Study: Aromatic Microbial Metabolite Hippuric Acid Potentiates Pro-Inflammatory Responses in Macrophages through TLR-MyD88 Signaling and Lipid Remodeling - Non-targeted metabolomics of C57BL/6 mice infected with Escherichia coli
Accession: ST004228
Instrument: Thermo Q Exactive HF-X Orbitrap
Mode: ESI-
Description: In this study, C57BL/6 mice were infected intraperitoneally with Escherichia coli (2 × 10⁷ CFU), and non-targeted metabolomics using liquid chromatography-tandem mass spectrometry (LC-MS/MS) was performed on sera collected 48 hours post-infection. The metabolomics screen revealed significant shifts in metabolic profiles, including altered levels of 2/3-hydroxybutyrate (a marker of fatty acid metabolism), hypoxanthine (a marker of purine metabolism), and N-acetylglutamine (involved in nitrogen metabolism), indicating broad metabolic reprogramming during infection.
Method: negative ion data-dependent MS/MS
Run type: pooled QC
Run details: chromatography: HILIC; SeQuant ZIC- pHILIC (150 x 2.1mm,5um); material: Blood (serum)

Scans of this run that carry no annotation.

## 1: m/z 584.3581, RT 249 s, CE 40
strong (>30%): 78.959 117.100 152.997 184.142 226.053 252.167 304.256 325.963 437.270

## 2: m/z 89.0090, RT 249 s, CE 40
strong (>30%): 56.140 57.711 60.496 79.370 87.009

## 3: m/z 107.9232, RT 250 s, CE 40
strong (>30%): 99.926
medium (5-30%): 100.926

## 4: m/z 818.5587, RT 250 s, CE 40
strong (>30%): 78.959 125.001 255.234 279.234
medium (5-30%): 86.886 447.871 518.664

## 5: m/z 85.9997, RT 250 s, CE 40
strong (>30%): 86.000
weak (<5%): 57.725

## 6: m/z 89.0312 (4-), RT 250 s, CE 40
strong (>30%): 53.879 57.501 59.609 61.061 69.857 71.014 77.118 80.611 91.125 93.087 101.714 165.117 195.377 233.485 354.212

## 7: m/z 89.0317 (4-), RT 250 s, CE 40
strong (>30%): 50.835 57.196 65.042 81.123 87.009 119.078 209.608 278.687 328.356

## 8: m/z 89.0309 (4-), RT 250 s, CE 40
strong (>30%): 71.014 87.009
medium (5-30%): 78.699

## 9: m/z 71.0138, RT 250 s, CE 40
strong (>30%): 71.014
medium (5-30%): 61.501

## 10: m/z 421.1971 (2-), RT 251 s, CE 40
strong (>30%): 58.689 68.930 78.959 116.929 127.052 130.088 243.853 252.043 304.263 327.645 354.225 421.193

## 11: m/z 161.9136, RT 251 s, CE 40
strong (>30%): 115.921
medium (5-30%): 161.913

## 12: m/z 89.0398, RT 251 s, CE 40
strong (>30%): 54.309 54.403 71.014 75.161

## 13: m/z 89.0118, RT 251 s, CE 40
strong (>30%): 71.014 87.009
medium (5-30%): 72.993

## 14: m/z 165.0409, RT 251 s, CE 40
strong (>30%): 149.010
medium (5-30%): 74.991 121.029 165.041
weak (<5%): 147.892

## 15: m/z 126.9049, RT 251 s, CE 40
strong (>30%): 126.905
weak (<5%): 71.971 83.027

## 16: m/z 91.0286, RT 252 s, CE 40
strong (>30%): 74.991
medium (5-30%): 59.014 59.967 91.029

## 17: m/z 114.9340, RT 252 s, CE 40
strong (>30%): 97.931 114.934

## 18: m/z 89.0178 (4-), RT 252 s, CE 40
strong (>30%): 54.016 56.924 57.569 58.336 62.756 66.849 79.921 216.374 231.317 286.330

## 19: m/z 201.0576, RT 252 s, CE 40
strong (>30%): 115.021 201.058

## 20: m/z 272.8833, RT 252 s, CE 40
strong (>30%): 116.929 272.884
weak (<5%): 61.988

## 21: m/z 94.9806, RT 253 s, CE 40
strong (>30%): 77.970

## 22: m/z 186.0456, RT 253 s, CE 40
strong (>30%): 114.024 186.046

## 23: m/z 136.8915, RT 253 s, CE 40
strong (>30%): 136.892
weak (<5%): 52.944 65.001 93.035 99.926 117.016

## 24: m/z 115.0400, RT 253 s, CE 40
strong (>30%): 97.931

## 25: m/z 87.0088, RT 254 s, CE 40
strong (>30%): 87.009
medium (5-30%): 84.077

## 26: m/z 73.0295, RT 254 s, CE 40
strong (>30%): 73.030
weak (<5%): 52.390

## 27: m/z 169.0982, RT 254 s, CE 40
strong (>30%): 125.097 150.989 169.099
medium (5-30%): 76.970 81.953 125.108 151.052 152.968
weak (<5%): 52.019 93.925 116.870

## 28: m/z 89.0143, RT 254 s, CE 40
strong (>30%): 62.913 71.014 87.009

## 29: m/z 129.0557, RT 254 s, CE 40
strong (>30%): 52.613 60.999 61.556 67.515 78.036

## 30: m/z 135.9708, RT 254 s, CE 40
strong (>30%): 109.942 135.971
medium (5-30%): 98.899

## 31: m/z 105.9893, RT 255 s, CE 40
strong (>30%): 59.996 78.959
medium (5-30%): 105.989

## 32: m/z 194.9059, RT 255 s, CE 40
strong (>30%): 177.895 181.002
medium (5-30%): 107.014 117.929 135.009 153.019 160.892 178.904
weak (<5%): 79.957 116.929 125.024

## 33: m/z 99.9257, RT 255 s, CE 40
strong (>30%): 99.926
weak (<5%): 51.378 69.869 71.605

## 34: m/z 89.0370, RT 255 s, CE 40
strong (>30%): 62.155 63.131 69.244 71.014 85.549

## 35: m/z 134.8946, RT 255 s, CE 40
strong (>30%): 134.895
medium (5-30%): 99.926
weak (<5%): 56.957

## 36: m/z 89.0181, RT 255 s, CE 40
strong (>30%): 71.014 72.591

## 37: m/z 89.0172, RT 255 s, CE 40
strong (>30%): 71.014 87.009

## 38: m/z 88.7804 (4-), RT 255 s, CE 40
strong (>30%): 52.505 70.936 71.014 87.009 112.974 127.628 129.069 148.708 154.278 157.737 165.824 232.355 288.559

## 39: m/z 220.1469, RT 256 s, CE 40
strong (>30%): 220.147
medium (5-30%): 148.053 205.124

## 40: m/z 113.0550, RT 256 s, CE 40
strong (>30%): 68.996
medium (5-30%): 113.056

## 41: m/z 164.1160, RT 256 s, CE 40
strong (>30%): 164.116
medium (5-30%): 117.919
weak (<5%): 126.832 148.086

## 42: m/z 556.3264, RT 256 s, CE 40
strong (>30%): 78.959 152.996 255.235 409.236
medium (5-30%): 123.853 125.002 295.103 304.259 329.982 333.714 435.251

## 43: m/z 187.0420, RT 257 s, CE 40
strong (>30%): 115.021 187.042
medium (5-30%): 107.050
weak (<5%): 71.014

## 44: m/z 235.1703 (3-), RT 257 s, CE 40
strong (>30%): 75.009 85.030 113.024 220.147
medium (5-30%): 55.019 57.034 59.014 71.014 87.009 95.014 100.934 115.921 129.019 173.082 175.061 190.848 198.971 217.072

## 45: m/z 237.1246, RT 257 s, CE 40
strong (>30%): 116.929 159.894 160.893 194.907 219.861 219.906 220.034
medium (5-30%): 77.055 92.891 156.851 173.837 219.213

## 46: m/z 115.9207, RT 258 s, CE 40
strong (>30%): 74.025 115.921
medium (5-30%): 72.045 99.926 106.086

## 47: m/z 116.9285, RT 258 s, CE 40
strong (>30%): 100.926

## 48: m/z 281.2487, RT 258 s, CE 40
strong (>30%): 281.249
weak (<5%): 61.988

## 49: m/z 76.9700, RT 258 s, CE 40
strong (>30%): 76.970
weak (<5%): 59.967 59.985

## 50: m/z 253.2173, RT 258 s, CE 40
strong (>30%): 253.218
weak (<5%): 109.880

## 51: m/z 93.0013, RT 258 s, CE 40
strong (>30%): 65.040 74.991
medium (5-30%): 76.988 93.001

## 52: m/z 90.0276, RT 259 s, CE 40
strong (>30%): 90.028
weak (<5%): 54.653 60.799 69.451 78.752 84.184

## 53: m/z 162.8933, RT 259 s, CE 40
strong (>30%): 162.894
medium (5-30%): 116.921 133.066 145.891
weak (<5%): 89.043 119.050 147.082

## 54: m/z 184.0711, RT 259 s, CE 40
strong (>30%): 140.082 184.071
medium (5-30%): 84.073 145.846 156.937

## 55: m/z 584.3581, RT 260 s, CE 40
strong (>30%): 78.959 208.222 304.256 547.745

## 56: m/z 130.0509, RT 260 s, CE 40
strong (>30%): 62.348 88.040 97.996

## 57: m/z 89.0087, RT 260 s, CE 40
strong (>30%): 60.387 61.397 71.014

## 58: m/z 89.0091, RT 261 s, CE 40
strong (>30%): 53.404 61.560 62.936 69.798 87.009

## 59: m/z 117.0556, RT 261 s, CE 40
strong (>30%): 99.926

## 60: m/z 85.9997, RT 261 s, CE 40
strong (>30%): 86.000
weak (<5%): 69.732
